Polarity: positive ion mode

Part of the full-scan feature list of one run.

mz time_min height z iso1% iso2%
303.145 3.20 2.9e1 - - -
166.085 3.20 2.2e1 - - -
701.151 3.20 2.0e1 - - -
886.217 3.20 1.7e1 - - -
281.105 3.20 5.6e1 - - -
406.135 3.24 7.2e1 - - -
141.957 3.24 4.1e1 - - -
267.133 3.25 6.9e1 - - -
389.238 3.25 1.8e1 - - -
237.125 3.26 6.9e1 - - -
113.968 3.26 5.4e1 - - -
166.091 3.26 3.0e1 - - -
128.955 3.26 4.3e1 - - -
743.212 3.28 4.3e1 - - -
420.145 3.30 6.0e1 - - -
113.964 3.31 6.5e1 - - -
374.229 3.31 3.1e1 - - -
277.121 3.31 7.4e1 - - -
773.226 3.31 1.8e1 - - -
436.145 3.32 2.1e1 - - -
171.065 3.33 4.1e1 - - -
130.968 3.35 5.6e1 - - -
209.153 3.37 3.8e1 - - -
524.733 3.38 2.5e1 - - -
526.207 3.38 2.0e1 - - -
599.160 3.39 6.6e1 1 45 -
111.016 3.39 2.5e1 - - -
599.171 3.40 7.3e1 - - -
552.257 3.41 5.4e1 - - -
552.586 3.42 2.6e1 - - -
444.217 3.43 3.2e1 - - -
449.162 3.44 4.9e1 - - -
111.020 3.46 3.1e1 - - -
583.168 3.49 6.9e1 - - -
757.193 3.49 2.8e1 - - -
279.133 3.50 4.7e1 - - -
186.962 3.52 3.1e1 - - -
344.185 3.54 2.3e1 - - -
457.111 3.55 6.5e1 - - -
163.095 3.57 3.1e1 - - -
680.065 3.60 5.2e1 1 67 -
634.065 3.60 4.8e1 - - -
292.135 3.60 1.7e1 - - -
607.605 3.61 8.5e1 1 60 -
724.063 3.61 3.0e1 - - -
603.133 3.62 6.6e1 - - -
338.550 3.62 2.5e1 - - -
427.165 3.63 6.0e1 - - -
239.125 3.64 1.8e1 - - -
436.179 3.64 3.6e1 - - -
186.957 3.67 3.3e1 - - -
444.216 3.68 4.5e1 - - -
565.154 3.68 2.8e1 - - -
616.262 3.72 3.5e1 - - -
757.195 3.72 2.6e1 - - -
145.938 3.74 1.9e1 - - -
157.999 3.75 1.8e1 - - -
667.840 3.75 3.8e1 - - -
668.352 3.75 3.2e1 2 59 -
130.968 3.76 4.6e1 - - -
111.021 3.76 3.2e1 - - -
743.211 3.78 8.5e1 1 39 -
1743.443 3.81 8.2e1 - - -
597.147 3.81 6.9e1 - - -
634.061 3.81 5.1e1 - - -
1795.363 3.81 3.6e1 - - -
564.147 3.81 7.3e1 - - -
680.082 3.81 7.1e1 - - -
607.607 3.81 6.6e1 - - -
604.132 3.81 3.4e1 - - -
675.089 3.81 2.9e1 - - -
681.069 3.82 6.3e1 - - -
1183.289 3.82 5.6e1 1 53 -
584.814 3.82 5.1e1 - - -
338.548 3.82 4.2e1 - - -
757.178 3.82 3.0e1 - - -
924.135 3.82 1.9e1 2 106 -
1212.210 3.82 1.9e1 - - -
598.129 3.82 1.8e1 - - -
177.054 3.84 2.5e1 - - -
406.174 3.85 7.5e1 - - -
608.598 3.85 5.2e1 - - -
683.078 3.85 2.3e1 - - -
409.190 3.86 6.8e1 - - -
582.371 3.86 4.7e1 - - -
302.205 3.86 2.4e1 - - -
634.070 3.87 6.5e1 - - -
1164.292 3.87 2.3e1 - - -
566.670 3.88 6.5e1 - - -
207.140 3.88 6.1e1 - - -
600.112 3.88 5.8e1 - - -
1763.400 3.88 3.4e1 - - -
441.129 3.88 2.1e1 - - -
189.128 3.88 1.9e1 - - -
1185.241 3.89 2.1e1 - - -
587.139 3.90 8.0e1 - - -
341.141 3.90 3.6e1 - - -
592.623 3.90 3.0e1 - - -
591.607 3.90 2.7e1 - - -
1175.316 3.92 5.2e1 - - -
385.127 3.92 4.2e1 - - -
1228.237 3.92 3.9e1 - - -
773.217 3.92 2.6e1 - - -
1243.304 3.93 4.9e1 - - -
627.160 3.94 5.2e1 - - -
649.117 3.94 3.7e1 1 41 -
442.129 3.94 2.8e1 - - -
669.089 3.94 2.7e1 - - -
545.048 3.95 3.1e1 - - -
111.020 3.95 1.7e1 - - -
640.270 3.97 5.2e1 - - -
635.296 4.00 2.1e1 - - -
141.959 4.01 3.5e1 - - -
757.203 4.02 4.6e1 - - -
130.967 4.03 5.1e1 - - -
186.963 4.03 2.8e1 - - -
209.153 4.03 7.8e1 - - -
191.143 4.03 4.8e1 - - -
272.117 4.04 7.8e1 - - -
127.076 4.04 2.0e1 - - -
619.077 4.06 7.2e1 - - -
603.118 4.06 3.3e1 - - -
1693.451 4.07 5.8e1 - - -
592.116 4.07 5.5e1 - - -
664.071 4.07 5.4e1 - - -
588.152 4.07 3.7e1 - - -
548.146 4.08 6.4e1 - - -
569.157 4.08 5.1e1 - - -
1130.315 4.08 4.2e1 - - -
729.210 4.08 4.1e1 - - -
956.142 4.08 4.3e1 - - -
581.157 4.09 6.5e1 - - -
431.248 4.09 2.3e1 - - -
304.166 4.10 6.0e1 - - -
322.177 4.12 8.1e1 - - -
610.276 4.12 4.2e1 - - -
151.040 4.13 7.5e1 - - -
471.094 4.13 3.5e1 - - -
159.100 4.14 4.4e1 - - -
773.193 4.15 6.5e1 - - -
691.668 4.15 2.9e1 - - -
1748.359 4.16 5.0e1 1 69 -
603.110 4.16 4.4e1 - - -
659.104 4.16 3.1e1 - - -
591.615 4.17 5.7e1 - - -
445.114 4.17 5.2e1 - - -
665.086 4.17 4.9e1 - - -
330.552 4.17 3.6e1 - - -
1153.287 4.17 3.2e1 - - -
1167.265 4.17 3.0e1 - - -
584.121 4.17 2.7e1 - - -
310.039 4.17 2.6e1 - - -
584.612 4.17 1.8e1 - - -
664.076 4.18 6.7e1 - - -
1185.216 4.18 6.4e1 - - -
593.121 4.19 6.4e1 - - -
181.050 4.20 5.9e1 - - -
128.952 4.21 4.5e1 - - -
409.210 4.21 3.5e1 - - -
598.195 4.23 4.1e1 - - -
757.221 4.24 8.2e1 - - -
111.018 4.24 3.2e1 - - -
186.956 4.24 2.9e1 - - -
141.957 4.25 2.8e1 - - -
129.128 4.26 2.4e1 - - -
362.109 4.27 2.5e1 - - -
598.772 4.28 5.2e1 - - -
1211.311 4.29 8.3e1 1 65 55
1783.477 4.29 6.9e1 1 109 -
595.741 4.30 6.8e1 - - -
1189.324 4.30 6.3e1 - - -
1836.411 4.30 5.4e1 1 159 104
1227.293 4.30 2.6e1 - - -
738.093 4.30 2.5e1 - - -
621.613 4.30 1.7e1 - - -
530.040 4.30 1.7e1 - - -
552.313 4.30 7.6e1 - - -
1060.513 4.30 5.8e1 - - -
636.236 4.30 5.5e1 - - -
945.161 4.30 2.2e1 - - -
633.119 4.31 4.6e1 - - -
435.232 4.31 3.2e1 - - -
619.136 4.31 2.3e1 - - -
577.153 4.34 7.5e1 - - -
128.952 4.34 4.9e1 - - -
593.151 4.35 5.3e1 - - -
141.964 4.35 3.3e1 - - -
580.168 4.35 2.0e1 - - -
334.224 4.36 3.6e1 - - -
741.205 4.36 3.9e1 - - -
186.959 4.37 3.3e1 - - -
197.081 4.39 6.2e1 - - -
105.034 4.39 5.7e1 - - -
813.127 4.39 3.0e1 - - -
665.067 4.39 1.9e1 - - -
518.219 4.40 6.1e1 - - -
1544.410 4.41 3.8e1 - - -
772.216 4.41 3.4e1 - - -
841.128 4.42 7.1e1 - - -
809.189 4.42 4.6e1 - - -
